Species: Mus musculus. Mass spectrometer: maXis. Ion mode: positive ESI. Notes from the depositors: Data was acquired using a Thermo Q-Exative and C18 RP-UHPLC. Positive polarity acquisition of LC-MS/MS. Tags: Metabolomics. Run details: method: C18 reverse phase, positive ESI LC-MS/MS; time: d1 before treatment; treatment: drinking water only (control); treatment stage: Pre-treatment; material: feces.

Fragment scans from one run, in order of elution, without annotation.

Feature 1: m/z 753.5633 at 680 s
m/z (Th)	157.1109	395.2645	409.2893	453.3076	482.3394	489.3499	511.3582	569.9120	576.4080	583.4246	706.1775	706.5163	706.8456	707.1855
INTENSITY	14	32	23	20	19	17	18	14	14	17	75	100	84	37

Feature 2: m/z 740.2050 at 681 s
m/z (Th)	117.1017	158.9707	175.1415	301.2228	409.7884	438.3072	447.3100	467.3216	518.3578	525.8843	721.1827	737.0164	738.5400	740.2054
INTENSITY	4	7	5	4	6	5	5	5	4	6	5	6	4	100

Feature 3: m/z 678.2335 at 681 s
m/z (Th)	144.0823	173.1085	228.8254	315.1834	366.2379	389.7554	496.3606	526.3876	539.3330	591.4101	633.4579	656.4895	674.7452	678.2324
INTENSITY	12	14	14	14	12	13	15	13	17	15	13	15	17	100

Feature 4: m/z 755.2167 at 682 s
m/z (Th)	117.0952	322.2188	380.2671	395.2718	424.2910	467.8314	511.3513	540.3872	706.1786	706.5158	706.8553	707.5060	707.8638	755.2175
INTENSITY	2	2	2	3	5	3	2	2	9	9	6	3	2	100

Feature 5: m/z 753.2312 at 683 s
m/z (Th)	117.0989	186.1301	419.2827	424.2892	438.3041	505.3586	511.3651	535.3667	547.3790	706.1818	706.5162	706.8470	707.1822	707.5154
INTENSITY	20	28	34	20	32	27	23	19	19	47	100	74	19	30

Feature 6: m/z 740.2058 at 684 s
m/z (Th)	409.2886	409.7856	431.2951	431.8008	433.3017	438.3105	438.8133	447.3143	489.8402	496.3503	505.3634	553.3834	737.5320	740.2037
INTENSITY	4	3	4	4	3	3	3	4	4	6	4	3	4	100

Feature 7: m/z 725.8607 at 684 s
m/z (Th)	157.1090	388.2631	409.2824	438.3029	447.3114	496.3538	505.3598	706.1867	706.5188	706.8448	707.1830	722.2204	724.2802	725.8634
INTENSITY	7	6	9	10	7	6	6	16	20	8	8	6	6	100

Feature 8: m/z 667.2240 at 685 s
m/z (Th)	151.0927	158.9724	244.1732	349.1982	380.2666	425.2830	467.3419	469.9987	541.4531	591.9166	600.4091	627.4417	661.3973	667.2237
INTENSITY	12	21	12	13	12	19	12	13	13	20	12	14	13	100

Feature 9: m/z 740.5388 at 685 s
m/z (Th)	175.1380	402.2777	409.2840	430.3002	438.3064	460.3222	460.8245	496.3458	505.3613	576.4081	621.4399	737.5341	738.5370	740.5380
INTENSITY	2	3	3	2	2	2	2	3	3	3	3	4	2	100

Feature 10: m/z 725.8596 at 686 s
m/z (Th)	215.1514	409.2861	438.3147	453.3054	467.3347	467.8410	496.8478	563.3972	584.4148	621.4398	679.4760	706.1705	706.5154	725.8625
INTENSITY	4	11	4	4	6	5	5	5	4	5	5	11	5	100

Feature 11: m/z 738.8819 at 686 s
m/z (Th)	117.0953	373.2488	409.2852	431.2945	431.8022	438.3036	460.3203	467.3372	491.3363	496.3503	496.8522	525.3651	736.5228	736.7657
INTENSITY	60	64	99	63	68	86	57	72	60	100	55	58	60	63

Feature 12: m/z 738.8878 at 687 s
m/z (Th)	373.2551	380.2652	389.2690	402.2755	431.3012	438.3040	438.8123	460.3238	467.3306	489.3465	518.8640	547.3871	734.8523	736.7739
INTENSITY	60	93	45	46	51	60	48	59	100	56	63	46	51	44

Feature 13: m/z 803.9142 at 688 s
m/z (Th)	158.0950	203.1012	216.1440	243.1681	267.1886	446.3168	467.8443	468.3113	468.3415	499.2299	505.3517	755.2203	755.5509	803.9162
INTENSITY	6	6	10	6	6	6	7	7	6	6	6	7	10	100

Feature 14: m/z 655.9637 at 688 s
m/z (Th)	99.0835	133.0901	322.2029	388.2589	426.8737	441.2954	469.3226	494.0067	533.8617	540.3741	548.3915	578.3996	652.7301	655.9657
INTENSITY	22	33	21	20	20	22	21	22	29	31	27	27	22	100

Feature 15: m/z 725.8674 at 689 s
m/z (Th)	186.1350	380.2657	389.2693	409.2885	438.3089	447.3177	467.3322	496.3514	497.3517	505.3607	563.4069	621.4549	706.5176	725.8677
INTENSITY	3	3	4	6	3	3	3	3	3	3	3	3	3	100

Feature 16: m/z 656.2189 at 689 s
m/z (Th)	131.0749	158.9718	315.2075	380.2650	413.1986	460.3500	467.3331	555.7415	599.4163	611.4297	620.2010	620.3051	621.4508	656.2172
INTENSITY	19	26	43	19	19	18	19	18	20	19	18	18	17	100

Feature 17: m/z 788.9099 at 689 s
m/z (Th)	351.2479	389.2702	475.3277	504.3546	533.3823	554.3926	738.5482	740.2028	740.5444	740.8759	741.2023	741.5538	779.7939	788.9091
INTENSITY	10	10	8	17	11	11	9	21	29	44	12	15	8	100

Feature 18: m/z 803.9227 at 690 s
m/z (Th)	158.1032	215.1611	391.2494	430.1885	439.3057	460.3218	556.3931	583.4045	584.4373	726.2136	755.2201	756.5770	784.3249	803.9164
INTENSITY	18	17	20	23	24	17	16	21	17	20	22	17	17	100

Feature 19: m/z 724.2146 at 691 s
m/z (Th)	351.2436	389.2734	409.2878	438.3121	438.8118	447.3186	467.3341	467.8326	496.3521	496.8485	505.3573	554.4067	583.9172	621.4432
INTENSITY	75	54	80	100	50	100	57	60	61	58	44	54	48	55

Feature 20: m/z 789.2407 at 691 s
m/z (Th)	157.1130	197.1231	315.2228	388.2590	475.8337	504.3444	620.4370	663.4824	740.2115	740.5514	740.8736	741.2104	741.5535	789.2440
INTENSITY	7	6	6	7	6	6	8	6	11	14	10	9	9	100

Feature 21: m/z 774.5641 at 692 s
m/z (Th)	350.2291	437.2962	477.3264	569.9204	724.5913	725.5306	725.8664	726.1999	726.5390	726.8917	740.3392	771.9056	773.0514	774.5644
INTENSITY	5	5	6	7	6	26	31	25	18	9	6	6	6	100

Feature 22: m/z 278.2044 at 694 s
m/z (Th)	91.0578	105.0740	115.0588	117.0738	178.0860	179.0932	191.0960	192.1008	203.0965	204.1021	205.1115	218.1199	233.1436	278.2066
INTENSITY	50	53	31	48	44	48	100	30	40	46	84	73	72	33

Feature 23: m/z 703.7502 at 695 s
m/z (Th)	273.1915	284.9270	319.1947	352.2516	409.2821	478.3239	482.8738	489.9819	504.8515	513.0318	591.3970	671.2254	702.1626	703.7424
INTENSITY	40	32	32	32	32	35	40	37	40	33	34	34	33	100

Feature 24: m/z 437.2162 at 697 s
m/z (Th)	135.0071	148.9898	158.9778	163.0062	184.8987	221.0302	269.0978	298.9871	301.0680	325.2057	327.2422	435.1472	435.3454	437.2162
INTENSITY	12	18	11	16	14	19	12	11	11	11	13	12	14	100

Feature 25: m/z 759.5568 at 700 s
m/z (Th)	117.0964	179.1293	400.7780	431.2968	460.8190	467.3275	487.1003	489.3669	553.2180	583.4448	715.6996	750.0421	755.1307	759.5557
INTENSITY	10	8	6	11	7	9	7	13	6	7	6	8	7	100

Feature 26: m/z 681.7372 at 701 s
m/z (Th)	99.0859	166.1367	325.2301	389.1235	390.1830	407.2874	417.2875	431.2982	475.3302	487.3592	489.6880	503.8532	585.4226	681.7408
INTENSITY	13	13	12	11	11	13	11	11	11	11	13	12	12	100

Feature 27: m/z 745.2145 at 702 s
m/z (Th)	186.1303	248.1732	293.7162	496.3546	583.9421	584.4323	679.4852	707.7496	725.5270	725.8750	726.1982	729.2828	737.5406	745.2156
INTENSITY	7	7	7	11	8	11	8	7	13	15	10	7	7	100

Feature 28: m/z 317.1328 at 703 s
m/z (Th)	107.0617	146.9733	151.9530	161.1378	163.1046	181.9560	203.1279	209.1186	213.1047	256.3000	272.8935	315.1951	315.2618	317.1329
INTENSITY	16	15	15	16	15	17	15	15	18	16	17	34	16	100

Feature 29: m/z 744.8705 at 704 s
m/z (Th)	157.1062	389.2678	438.3069	447.3113	466.3148	467.3250	467.8273	496.3669	505.3512	554.8938	563.3948	725.5240	725.8543	744.8680
INTENSITY	6	4	6	6	8	8	5	6	6	6	5	18	12	100

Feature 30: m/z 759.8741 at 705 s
m/z (Th)	117.0909	175.1379	247.8380	389.2664	409.2766	438.7902	460.3091	467.3164	489.3384	496.3406	518.8708	525.3619	547.8752	759.8742
INTENSITY	3	3	3	3	3	3	3	3	3	3	3	3	3	100

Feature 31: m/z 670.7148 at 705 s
m/z (Th)	87.0458	348.2339	482.3284	489.3345	512.3373	512.4363	518.4073	520.3735	541.3644	575.3944	606.4112	667.4131	668.4281	670.7188
INTENSITY	17	18	15	28	17	18	15	16	16	18	23	23	53	100

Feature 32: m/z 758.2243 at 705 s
m/z (Th)	273.2122	375.2445	390.2680	431.2911	467.3168	496.8377	518.3469	518.8494	563.3816	575.3992	680.5028	718.2750	748.3557	755.2030
INTENSITY	61	78	63	66	99	72	93	81	58	87	63	68	60	100

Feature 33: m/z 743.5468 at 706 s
m/z (Th)	351.2364	380.2558	389.2634	447.3098	496.3436	496.8368	525.3657	525.8682	563.3951	679.4655	729.0096	737.5173	740.1991	740.5128
INTENSITY	82	72	63	78	69	68	100	98	87	66	64	82	64	78

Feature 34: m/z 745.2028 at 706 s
m/z (Th)	175.1382	371.2603	380.7687	389.2687	438.2996	448.3068	467.3247	525.3658	563.3890	621.4441	725.5281	729.7738	737.5245	745.2008
INTENSITY	4	3	3	4	3	3	5	2	2	3	3	2	3	100

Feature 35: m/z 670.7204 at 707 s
m/z (Th)	158.9670	294.9588	343.2268	396.2383	411.2812	454.3040	459.3433	465.3190	526.3517	582.0635	605.4253	667.4258	668.4240	670.7196
INTENSITY	19	21	14	14	16	14	15	22	15	16	16	24	53	100

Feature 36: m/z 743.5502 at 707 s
m/z (Th)	115.0778	117.0948	371.2532	380.2577	380.7532	389.2676	438.3007	447.3027	467.8212	496.3380	505.3496	554.3873	583.4069	737.5173
INTENSITY	46	45	41	41	39	51	44	54	44	100	45	55	52	49

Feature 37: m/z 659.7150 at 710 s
m/z (Th)	291.0128	335.7270	381.7607	403.7784	407.2693	428.2094	448.3174	453.3048	453.8188	533.8650	555.3860	585.0868	645.2175	659.7159
INTENSITY	31	32	31	33	35	35	33	58	34	32	35	39	36	100

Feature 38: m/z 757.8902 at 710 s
m/z (Th)	208.1445	313.2063	410.2853	431.2950	460.3187	467.3257	491.3275	518.3583	583.4146	605.9368	634.9724	666.4619	681.4785	737.5294
INTENSITY	83	46	63	54	60	71	48	51	100	47	48	45	54	79

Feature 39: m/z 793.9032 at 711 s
m/z (Th)	255.1710	366.7516	393.2545	453.3099	467.3264	503.8553	744.6046	744.8638	745.2120	745.3405	745.5407	745.8724	746.2119	793.9032
INTENSITY	16	18	15	22	15	17	15	34	72	17	65	30	23	100

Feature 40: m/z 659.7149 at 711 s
m/z (Th)	90.0623	222.0268	255.0649	261.1440	280.1691	284.7061	328.2081	367.9022	387.2486	415.9492	426.2866	468.8099	634.9582	659.7130
INTENSITY	16	16	14	22	14	21	15	19	16	16	17	15	17	100

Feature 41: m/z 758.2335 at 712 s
m/z (Th)	157.1052	344.7331	410.2883	431.2909	433.3004	438.3019	448.3180	491.3306	518.8544	525.3759	553.9167	605.4141	707.2639	754.9966
INTENSITY	66	71	75	100	81	98	87	68	91	85	85	78	66	83

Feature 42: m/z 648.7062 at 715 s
m/z (Th)	281.2014	314.2242	327.2350	345.2166	400.7683	417.2717	431.8041	444.1561	460.3260	519.3585	620.9149	628.3626	645.4402	648.7024
INTENSITY	22	16	18	18	15	15	16	15	15	28	15	25	16	100

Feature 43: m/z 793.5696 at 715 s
m/z (Th)	117.0982	158.9692	255.1772	496.3439	627.4261	673.1406	744.8636	745.2007	745.5384	745.8690	755.0176	763.1183	791.5689	793.5679
INTENSITY	14	10	10	13	10	10	45	34	30	24	10	12	10	100

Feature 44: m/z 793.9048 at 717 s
m/z (Th)	157.1101	373.2444	482.3257	555.3912	621.4501	670.9670	744.8722	745.2010	745.5375	745.8574	746.1913	746.5313	750.8502	793.9051
INTENSITY	8	9	11	7	8	8	25	36	25	8	13	13	8	100

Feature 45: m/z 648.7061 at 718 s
m/z (Th)	107.9685	117.0984	402.7687	410.2761	413.2208	415.1336	419.9522	435.2612	496.3408	527.0343	583.3959	604.4705	604.9493	648.7073
INTENSITY	19	22	19	18	25	28	18	17	28	17	28	19	19	100

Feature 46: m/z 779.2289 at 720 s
m/z (Th)	157.1176	162.9061	247.0589	295.7082	351.2408	467.8416	491.3299	547.4034	554.8818	603.9323	607.4323	724.5140	726.1879	779.2299
INTENSITY	8	10	8	9	7	8	8	8	10	8	10	11	9	100

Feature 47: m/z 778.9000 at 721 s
m/z (Th)	215.1523	266.2024	402.7730	409.2759	409.7651	433.2948	554.8977	583.4258	599.7729	608.4276	695.9901	723.9838	725.8572	778.8969
INTENSITY	10	10	10	17	11	15	11	18	10	16	12	11	10	100

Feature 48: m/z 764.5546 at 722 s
m/z (Th)	87.0467	184.9931	354.9921	438.3051	525.3716	554.8810	561.3952	613.4776	737.5186	744.8683	745.2003	746.2132	760.8776	764.5539
INTENSITY	16	11	15	13	19	12	15	14	16	15	13	23	17	100

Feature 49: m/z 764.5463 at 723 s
m/z (Th)	137.0635	158.1349	158.9747	322.2139	351.2427	467.3175	496.3466	525.3625	695.9642	708.3952	732.7616	744.8649	745.1888	764.5428
INTENSITY	8	8	10	9	8	8	11	8	8	10	11	9	12	100

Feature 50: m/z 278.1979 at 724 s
m/z (Th)	91.0555	105.0718	117.0710	129.0706	155.0893	178.0818	179.0900	191.0910	203.0904	204.0978	205.1054	218.1158	233.1383	278.1979
INTENSITY	38	67	67	29	27	50	34	100	38	68	57	69	81	38

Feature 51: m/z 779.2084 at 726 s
m/z (Th)	99.0793	117.0956	351.2258	364.7471	373.2350	380.2507	438.7872	493.3280	496.8402	554.8898	576.3792	612.9119	719.4808	779.2081
INTENSITY	5	5	5	5	6	5	5	5	5	5	5	5	5	100

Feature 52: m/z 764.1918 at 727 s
m/z (Th)	371.3090	380.2409	389.2508	409.7653	438.7915	447.2873	467.3082	496.3211	525.3495	612.9229	670.4434	679.4722	737.5054	764.1889
INTENSITY	5	8	6	8	6	9	8	9	6	7	5	7	5	100

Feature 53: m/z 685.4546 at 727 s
m/z (Th)	144.0759	162.9992	321.0255	343.2255	349.2230	351.2230	378.2322	418.2641	446.2790	470.0117	533.3406	652.2474	683.4232	685.4547
INTENSITY	65	95	68	90	66	67	70	72	85	67	88	69	73	100

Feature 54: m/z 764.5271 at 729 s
m/z (Th)	175.1322	331.2048	380.2434	389.2524	438.2845	438.7852	467.3101	467.8059	496.3373	525.8477	736.5814	737.5066	738.5118	764.5260
INTENSITY	4	4	7	4	4	3	13	3	3	4	3	5	3	100

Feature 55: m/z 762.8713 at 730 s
m/z (Th)	117.0874	322.2013	380.2440	389.2564	409.7739	467.3039	467.8068	496.8284	497.3348	525.3495	554.8696	563.3885	583.4036	621.4323
INTENSITY	56	61	54	56	52	100	67	60	52	54	61	52	79	56

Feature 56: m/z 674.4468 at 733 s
m/z (Th)	108.0824	117.0893	351.7273	409.7683	455.2949	460.2952	461.2827	473.1593	526.3630	583.3990	605.9108	632.7131	635.4161	674.4477
INTENSITY	30	25	24	40	26	29	26	27	26	38	29	26	26	100

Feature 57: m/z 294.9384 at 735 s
m/z (Th)	97.9541	98.8573	115.9632	116.9690	117.9585	119.9581	125.0639	213.1164	229.1060	231.9543	247.9730	249.1227	254.2919	293.1289
INTENSITY	13	10	100	11	52	21	9	8	8	9	11	14	9	9

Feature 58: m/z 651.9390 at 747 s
m/z (Th)	107.9750	162.9969	186.1211	239.1777	303.0692	315.1897	322.2060	357.2038	359.2251	365.2096	436.2825	440.9538	650.2648	651.9369
INTENSITY	23	36	23	23	24	28	31	23	23	25	24	28	33	100

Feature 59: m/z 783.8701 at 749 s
m/z (Th)	380.2499	409.7666	438.2889	438.7859	445.2748	467.2997	526.1263	545.3636	545.8698	603.9017	679.4760	738.6286	764.5202	783.8730
INTENSITY	15	14	9	10	10	8	9	9	9	9	10	10	10	100

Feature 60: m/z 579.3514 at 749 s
m/z (Th)	140.0642	158.9669	221.0041	231.0606	245.1140	271.1489	325.2392	327.2279	343.2191	381.2003	441.0458	487.0676	511.2044	579.3514
INTENSITY	12	20	13	12	12	11	11	18	13	11	11	12	11	100

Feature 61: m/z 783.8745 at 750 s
m/z (Th)	186.1237	215.1677	371.2419	371.7422	380.2548	438.2881	467.3103	467.8102	496.8264	546.8078	555.8820	583.3931	698.4631	783.8734
INTENSITY	17	12	12	11	14	42	13	12	22	12	12	13	13	100

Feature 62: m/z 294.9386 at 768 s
m/z (Th)	91.0557	115.9639	117.9593	118.9641	120.0875	133.9734	158.9669	173.0109	185.9578	203.0912	211.9422	229.9581	247.9668	249.9640
INTENSITY	12	100	88	13	11	20	20	12	10	18	19	19	14	10

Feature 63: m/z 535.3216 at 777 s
m/z (Th)	90.9787	164.0031	169.8978	178.9976	239.0479	273.0599	301.2154	302.2141	308.0688	328.8693	356.0953	361.1700	403.2562	535.3218
INTENSITY	13	11	12	12	17	12	20	12	12	11	12	13	13	100

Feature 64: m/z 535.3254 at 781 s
m/z (Th)	130.1730	135.0028	162.9965	169.0502	243.1134	301.2136	325.2173	327.2209	363.0926	371.2135	401.1345	425.0406	447.2794	535.3239
INTENSITY	17	11	14	10	12	12	11	10	11	10	14	10	10	100

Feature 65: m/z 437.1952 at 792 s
m/z (Th)	130.9977	169.0468	185.0107	187.0796	213.0501	235.9480	255.0636	301.1797	309.1416	311.1827	313.1602	352.1494	434.3618	437.1942
INTENSITY	12	13	12	14	13	12	12	12	12	13	12	13	12	100

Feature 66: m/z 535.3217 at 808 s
m/z (Th)	90.9784	129.9738	131.0139	211.0588	221.0013	229.0857	237.0031	273.1003	295.0424	302.9588	400.0744	489.3080	533.3614	535.3231
INTENSITY	16	11	12	11	14	11	11	11	12	11	12	14	15	100

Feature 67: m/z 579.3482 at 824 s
m/z (Th)	48.9989	107.9676	151.0397	184.0789	185.9854	205.0940	231.0815	327.2263	332.1297	353.1125	373.2346	419.0983	531.2955	579.3497
INTENSITY	12	11	10	13	10	10	12	10	11	10	16	10	10	100

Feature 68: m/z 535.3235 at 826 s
m/z (Th)	90.9773	163.0000	228.0931	233.0435	239.0542	283.0908	301.2117	315.1928	335.0485	349.4160	365.1063	399.1681	403.2365	535.3245
INTENSITY	12	13	11	10	16	15	15	10	11	10	9	10	9	100

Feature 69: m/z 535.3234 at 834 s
m/z (Th)	133.9813	135.0003	162.9991	182.1177	194.8922	221.0080	271.1449	284.9548	301.2074	342.2257	366.2505	439.2596	508.3529	535.3232
INTENSITY	14	11	12	11	12	13	11	12	15	12	13	12	12	100
